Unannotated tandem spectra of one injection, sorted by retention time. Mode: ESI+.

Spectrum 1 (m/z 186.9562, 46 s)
116.074 41
116.989 42
127.075 63
144.066 43
144.080 55
146.063 84
148.975 16
170.056 100
177.977 47

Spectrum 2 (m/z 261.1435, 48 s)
117.063 27
127.100 31
132.104 100
162.096 23
176.983 19
197.122 28
214.073 31
216.084 25
217.111 7
221.888 27
227.126 18
231.080 32
233.064 15
242.142 24
242.161 23
243.136 69
244.132 33

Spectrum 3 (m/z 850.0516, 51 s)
155.006 5
177.990 5
238.952 5
246.916 6
248.997 5
368.982 5
370.976 9
388.983 5
389.958 5
451.960 5
523.954 6
635.960 6
675.947 6
676.002 12
808.002 100
809.006 30
810.003 5
850.058 36

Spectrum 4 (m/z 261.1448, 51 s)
132.105 38
150.069 26
176.083 30
183.066 36
183.088 30
197.140 31
214.102 39
225.121 28
231.111 40
232.960 29
242.163 57
243.043 39
243.110 57
243.145 100
245.110 32
246.132 42
255.024 27
255.066 53

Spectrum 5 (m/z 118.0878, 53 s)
99.972 23
118.087 100

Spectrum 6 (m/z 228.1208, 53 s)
101.062 16
109.103 15
118.090 15
125.126 22
127.103 14
137.135 34
148.117 23
149.062 28
166.168 15
169.045 27
183.121 52
191.176 34
203.037 23
210.040 19
210.097 17
211.093 29
216.120 15
228.124 100

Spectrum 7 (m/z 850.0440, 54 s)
212.912 5
225.012 6
227.093 6
268.923 5
319.935 11
328.141 5
359.946 8
454.924 6
455.049 6
523.933 5
543.974 7
563.987 8
634.817 5
675.984 12
808.004 100
808.995 17
809.997 6
850.040 32

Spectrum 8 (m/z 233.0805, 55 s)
132.102 73
133.096 73
148.994 83
168.044 100
188.121 22
189.053 51
189.118 47
202.124 60
215.131 67
216.161 76
217.111 90
217.135 85
227.968 45

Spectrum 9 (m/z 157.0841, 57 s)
110.065 23
125.004 14
157.087 100

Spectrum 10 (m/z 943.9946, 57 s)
249.071 37
317.049 68
472.911 48
494.413 100
556.889 44
643.998 32
652.099 23
654.154 44
655.133 50
682.292 64
733.053 34
747.866 37
781.558 30
909.512 52
912.793 26
926.928 20

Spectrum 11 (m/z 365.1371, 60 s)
183.102 83
189.078 98
205.095 69
213.124 20
227.045 31
239.131 22
242.047 36
248.004 89
260.194 61
262.078 100
297.167 59
301.132 51
303.102 19
316.962 72
337.155 59

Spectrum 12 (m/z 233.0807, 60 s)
146.995 5
173.087 9
189.046 9
192.977 16
215.160 10
233.079 100

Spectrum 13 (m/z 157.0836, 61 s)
106.996 27
121.101 10
157.086 100

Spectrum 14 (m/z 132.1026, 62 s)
86.096 100
113.969 47
122.018 42

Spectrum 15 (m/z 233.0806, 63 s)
157.096 9
188.143 10
193.072 13
199.133 6
214.096 10
217.112 7
233.078 100

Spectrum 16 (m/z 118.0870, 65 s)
117.056 15
118.066 14
118.085 100
118.144 4

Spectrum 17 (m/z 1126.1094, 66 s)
118.066 2
188.070 49
189.077 5
205.096 100
206.010 3
206.102 15
249.109 2
254.974 2
273.085 2
321.937 2
565.972 5
677.969 6
789.986 2
903.023 2
922.013 19
923.003 5
925.034 2
943.988 2

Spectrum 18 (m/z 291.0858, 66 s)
109.029 22
129.050 12
131.085 37
139.059 40
151.037 29
161.061 38
165.052 100
205.122 37
207.065 46
226.112 64
249.080 49
250.113 34
273.135 39
275.254 25
289.160 58

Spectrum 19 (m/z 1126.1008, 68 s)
188.068 58
189.081 3
203.065 2
205.097 100
206.101 13
238.960 3
341.949 2
453.938 2
498.756 2
531.048 3
545.937 3
592.984 2
655.975 2
920.557 2
922.020 26
922.996 5
928.397 2
944.000 3

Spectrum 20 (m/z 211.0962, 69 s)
93.073 100
105.032 61
111.077 80
113.962 60
122.062 60
127.091 100
137.062 90
150.062 97
193.998 17

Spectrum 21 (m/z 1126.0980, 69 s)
159.089 3
188.069 53
190.067 6
203.048 3
205.097 100
206.051 3
206.098 37
227.072 3
311.124 3
350.910 3
359.052 5
461.939 3
565.968 4
677.984 3
789.968 3
921.995 44
923.003 3
940.010 3

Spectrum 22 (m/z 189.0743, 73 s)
118.067 33
142.088 47
144.079 100
146.058 95
162.014 46
170.057 39

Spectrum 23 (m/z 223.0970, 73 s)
85.101 32
97.966 50
111.077 49
153.051 27
165.014 40
166.082 100
167.088 30
177.062 65
177.103 53
183.169 8
193.092 40
195.146 47
205.098 65
215.035 36

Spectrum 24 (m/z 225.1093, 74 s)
87.042 9
107.851 2
159.972 11
167.107 5
182.092 10
182.982 21
183.084 11
200.982 5
201.983 10
202.965 3
207.132 10
208.100 15
225.113 100

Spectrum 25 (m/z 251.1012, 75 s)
149.133 29
179.072 32
183.100 14
204.163 14
232.083 25
233.130 6
249.059 11
251.105 100

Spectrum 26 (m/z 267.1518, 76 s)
99.041 66
110.068 47
139.081 100
141.169 95
153.095 51
159.114 66
166.092 94
167.091 36
190.079 68
209.078 55
209.197 40
217.023 29
222.079 50
245.030 44
245.103 45
249.145 77
249.182 53
255.934 46

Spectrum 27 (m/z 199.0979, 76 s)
124.996 15
163.148 84
171.036 62
176.010 100
183.138 71

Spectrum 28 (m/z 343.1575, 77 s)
105.033 22
163.077 64
164.079 16
175.040 18
183.098 100
184.078 14
184.103 12
195.205 15
231.086 16
237.160 10
251.082 12
257.029 8
276.082 9
298.922 12
320.164 10
325.174 11
325.985 11
326.024 10

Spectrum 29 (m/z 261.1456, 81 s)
84.050 42
86.097 36
132.102 100
132.866 11
143.096 36
144.997 27
188.076 40
198.110 19
199.110 28
207.142 27
215.030 38
243.054 14
243.214 25
244.085 37
244.108 21
245.081 31

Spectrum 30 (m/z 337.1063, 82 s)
132.005 5
134.064 5
187.098 4
188.077 4
189.985 6
212.050 4
253.103 4
277.213 5
291.185 3
297.130 3
304.295 4
313.134 6
314.144 4
319.116 3
320.119 4
331.218 7
335.230 3
337.111 100

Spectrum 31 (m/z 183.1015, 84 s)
95.087 3
97.968 3
118.956 2
133.969 1
136.951 2
137.095 2
141.957 2
154.960 1
159.966 17
160.970 2
164.061 3
165.080 2
165.126 3
167.102 1
177.982 5
183.099 100

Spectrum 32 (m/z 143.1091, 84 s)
107.083 19
113.961 12
125.097 100
126.102 11

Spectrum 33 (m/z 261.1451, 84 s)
86.099 66
110.070 57
130.054 51
132.100 95
170.121 76
198.114 91
207.096 33
213.086 39
236.998 27
242.019 35
243.028 42
244.117 100
245.123 39

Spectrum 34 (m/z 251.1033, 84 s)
153.086 62
209.965 100
217.028 50
229.996 44

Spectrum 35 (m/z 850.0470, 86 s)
216.975 7
221.945 6
227.923 5
229.107 5
237.975 5
245.939 5
299.927 6
318.929 5
339.932 6
401.911 5
451.960 6
543.957 6
551.085 5
563.957 6
675.980 13
807.997 100
809.006 23
850.057 34

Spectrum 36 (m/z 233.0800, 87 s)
95.047 22
159.078 12
186.986 14
192.967 10
201.159 19
215.133 12
216.075 12
231.164 12
233.080 100

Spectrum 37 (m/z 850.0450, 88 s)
228.917 8
233.991 9
238.958 9
245.936 11
247.005 8
256.962 8
291.947 8
359.934 8
411.947 7
563.972 8
583.977 8
656.007 11
675.960 8
676.023 10
807.997 100
809.009 19
809.038 19
850.050 43

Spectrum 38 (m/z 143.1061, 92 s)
97.103 15
97.969 8
98.099 19
120.061 20
125.098 98
131.973 17
143.109 100

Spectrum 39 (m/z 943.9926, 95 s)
165.066 5
249.918 3
255.126 3
299.125 3
379.085 3
380.877 3
425.067 2
445.114 5
480.482 4
519.607 5
520.961 3
524.102 3
531.072 2
645.155 4
645.215 2
675.925 3
883.297 2
943.996 100

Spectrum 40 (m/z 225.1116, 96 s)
105.035 28
109.104 57
121.100 65
139.037 48
151.112 70
191.184 100

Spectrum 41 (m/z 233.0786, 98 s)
148.014 100
154.993 63
159.083 98
173.094 94

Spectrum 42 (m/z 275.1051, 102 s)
90.975 44
107.057 55
107.072 53
111.088 55
141.101 85
153.072 52
156.086 59
162.042 94
181.090 41
223.183 48
231.048 47
239.107 64
241.157 90
257.079 52
257.202 57
258.248 50
259.122 100
273.143 53

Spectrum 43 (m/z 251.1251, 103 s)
81.068 16
95.876 6
180.985 27
185.022 18
209.112 11
229.042 18
251.121 100

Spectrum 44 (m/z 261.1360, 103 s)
124.075 44
132.099 100
151.071 38
151.127 52
170.061 48
217.069 28
221.077 57
225.129 38
228.134 42
243.223 54
245.098 46
246.886 23

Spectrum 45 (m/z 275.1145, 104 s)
115.111 15
162.037 29
221.190 10
223.076 14
230.132 10
234.068 13
240.076 18
241.144 9
256.157 18
259.168 5
260.115 7
275.114 100

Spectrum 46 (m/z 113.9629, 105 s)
85.039 100
113.962 98

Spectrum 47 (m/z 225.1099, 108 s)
107.084 10
117.984 10
118.941 9
131.978 10
141.961 9
161.097 7
180.113 7
203.936 5
207.102 21
225.112 100

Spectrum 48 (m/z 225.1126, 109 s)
140.053 100
142.994 35
159.965 96
207.103 49

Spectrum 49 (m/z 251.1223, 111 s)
88.034 40
130.048 68
193.117 65
209.063 81
211.946 71
215.138 85
233.152 100
235.093 61
241.137 55

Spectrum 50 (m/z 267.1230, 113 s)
109.102 12
114.984 5
120.084 10
188.111 11
193.116 13
195.067 11
207.105 7
209.106 18
223.103 10
225.105 12
236.086 9
248.002 12
249.156 36
251.058 11
263.110 14
265.152 14
267.121 100

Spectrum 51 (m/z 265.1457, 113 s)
107.081 60
113.076 95
120.080 67
139.037 85
143.087 64
156.073 75
157.008 84
165.092 100
172.119 61
183.127 64
187.105 48
207.072 78
229.107 70
238.097 60
241.111 95
246.185 48
247.155 78
263.149 73

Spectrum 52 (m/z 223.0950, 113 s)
159.967 9
183.112 9
223.099 100

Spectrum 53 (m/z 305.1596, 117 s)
137.060 100
138.063 34
176.081 41
185.095 38
205.091 34
207.088 41
207.947 33
211.090 42
214.153 30
224.118 30
251.052 42
254.066 30
282.075 30
285.113 65
287.080 36
289.068 30
289.136 42
303.078 52

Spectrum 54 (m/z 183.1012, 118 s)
83.051 11
95.085 14
113.963 1
120.092 5
123.077 5
125.058 11
131.970 5
141.094 7
141.959 9
155.103 5
156.135 7
159.969 29
165.090 27
177.982 14
183.099 100

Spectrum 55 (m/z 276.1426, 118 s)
111.080 11
116.035 24
130.053 14
139.072 9
139.113 9
162.040 52
174.060 9
185.093 8
202.084 9
208.000 8
215.036 7
230.135 11
231.069 7
231.147 13
239.129 16
257.150 19
262.061 9
276.146 100

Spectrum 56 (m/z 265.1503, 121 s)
120.083 35
131.068 18
166.079 27
166.175 4
183.137 27
187.110 35
192.029 21
194.083 18
204.101 20
218.992 10
223.037 16
229.110 23
230.108 15
234.067 15
247.145 22
248.107 24
265.148 100

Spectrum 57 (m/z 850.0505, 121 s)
175.988 7
227.935 9
236.970 8
245.946 5
249.905 6
308.959 7
328.988 5
357.971 7
370.972 4
429.954 7
523.962 6
563.966 9
655.985 5
675.983 20
676.967 5
808.003 100
809.007 26
850.049 52

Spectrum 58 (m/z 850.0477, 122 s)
175.986 7
182.969 5
246.928 6
248.920 9
359.027 5
409.088 5
431.963 5
454.740 6
471.944 6
501.160 12
543.965 7
675.976 24
676.996 7
695.992 9
808.000 100
808.988 23
810.000 9
850.043 48

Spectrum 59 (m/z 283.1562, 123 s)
93.068 10
99.115 10
111.080 14
131.087 11
135.114 10
161.061 16
172.003 9
173.130 10
177.121 11
184.075 9
191.186 13
194.072 11
243.230 9
259.123 10
265.139 10
267.160 10
281.156 11
283.155 100

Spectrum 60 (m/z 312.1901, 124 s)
110.069 29
133.093 28
149.134 30
166.063 49
177.114 29
191.157 31
193.067 34
205.081 28
230.165 42
235.241 44
253.083 28
253.251 36
266.186 54
267.129 26
274.110 37
293.053 42
297.153 31
312.192 100

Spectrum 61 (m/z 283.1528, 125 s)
89.058 8
133.083 6
171.099 6
173.089 6
177.115 11
179.109 8
191.180 6
237.107 6
239.153 8
241.090 8
242.077 8
249.072 10
255.054 6
264.139 6
265.139 7
266.259 5
281.147 10
283.151 100

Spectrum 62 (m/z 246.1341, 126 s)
85.066 12
91.056 14
105.041 12
107.088 12
132.029 100
132.105 17
153.089 5
156.104 10
160.987 3
173.130 13
200.125 9
205.005 7
209.023 12
211.139 18
227.203 9
229.149 10
229.218 9
246.136 63

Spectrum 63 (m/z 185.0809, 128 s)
86.096 10
125.094 12
137.062 7
153.053 25
154.061 15
163.113 7
170.062 6
185.082 100

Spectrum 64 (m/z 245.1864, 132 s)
86.097 27
95.054 9
135.085 6
141.094 8
154.991 1
165.129 9
169.129 6
181.049 7
182.048 6
187.120 6
199.184 7
208.141 5
211.128 5
227.089 4
227.202 7
245.189 100

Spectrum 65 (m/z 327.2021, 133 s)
129.090 26
131.933 49
133.088 33
136.070 27
165.028 26
174.032 36
176.071 30
177.111 100
195.069 30
205.126 26
211.043 41
226.075 28
233.083 45
250.061 34
267.179 32
283.181 31
309.156 32
325.164 84

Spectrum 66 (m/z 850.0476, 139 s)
175.982 5
228.911 4
250.915 6
258.958 4
267.021 4
289.069 5
305.065 5
359.954 9
396.073 5
411.930 6
431.956 7
451.961 8
543.952 17
563.961 8
675.985 14
808.003 100
809.004 31
850.041 33

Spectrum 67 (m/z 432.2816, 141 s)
133.087 41
134.088 20
150.058 22
159.079 17
177.113 34
193.077 18
199.072 18
203.148 17
209.082 26
219.132 17
245.184 20
269.093 16
270.043 17
331.102 18
371.226 19
378.266 17
415.256 100
432.284 60

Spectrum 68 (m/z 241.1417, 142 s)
123.112 4
168.103 8
169.085 5
173.972 7
179.105 5
197.131 10
205.195 8
207.133 5
222.108 7
223.099 7
223.131 5
223.148 5
225.138 5
241.143 100

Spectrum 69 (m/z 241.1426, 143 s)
86.096 19
101.058 15
123.082 11
135.114 12
155.108 5
165.095 11
182.080 13
195.103 12
195.133 11
197.126 20
207.103 9
211.938 9
213.921 12
222.204 9
223.119 14
223.202 11
225.143 20
241.139 100

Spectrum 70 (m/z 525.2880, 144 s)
85.103 8
120.084 7
181.049 10
193.156 8
202.136 9
251.102 6
267.123 14
267.159 8
279.116 15
279.160 7
280.125 7
281.136 6
283.156 17
311.129 10
337.105 10
339.143 8
522.271 7
525.295 100

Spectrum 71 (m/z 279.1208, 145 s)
86.092 8
113.063 6
120.080 12
121.039 10
124.078 7
125.097 5
136.045 8
137.054 6
149.021 5
151.078 7
166.091 5
197.128 5
218.098 5
234.987 10
243.137 6
244.130 6
263.118 6
279.120 100

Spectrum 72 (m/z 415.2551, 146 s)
84.047 13
89.060 12
103.075 14
151.042 16
151.094 12
156.071 11
166.085 11
185.093 13
189.122 13
222.141 21
246.114 13
250.083 15
295.189 12
353.178 13
371.227 11
396.241 19
413.172 12
415.257 100

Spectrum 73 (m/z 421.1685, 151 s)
119.052 6
140.051 6
167.069 12
183.109 8
187.074 16
219.063 7
234.988 5
249.114 52
250.074 7
250.123 9
253.088 6
268.086 15
286.196 6
291.098 7
363.168 9
403.155 7
405.198 6
421.172 100

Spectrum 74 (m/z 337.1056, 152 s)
93.071 4
130.049 4
157.099 3
191.120 4
211.095 4
218.152 5
251.086 3
252.066 4
278.136 4
279.097 3
283.139 8
292.265 4
293.129 3
320.185 4
335.140 8
335.173 7
335.208 4
337.106 100

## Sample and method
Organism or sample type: Homo sapiens
Mass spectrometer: maXis
Preparation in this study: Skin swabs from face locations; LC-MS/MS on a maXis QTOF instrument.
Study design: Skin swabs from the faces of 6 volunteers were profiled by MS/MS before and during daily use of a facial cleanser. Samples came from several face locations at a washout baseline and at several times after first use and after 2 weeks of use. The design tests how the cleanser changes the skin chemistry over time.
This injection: material: facial skin swab; treatment: Colgate facial cleanser; time: day 1, 0 hours after first use
Project: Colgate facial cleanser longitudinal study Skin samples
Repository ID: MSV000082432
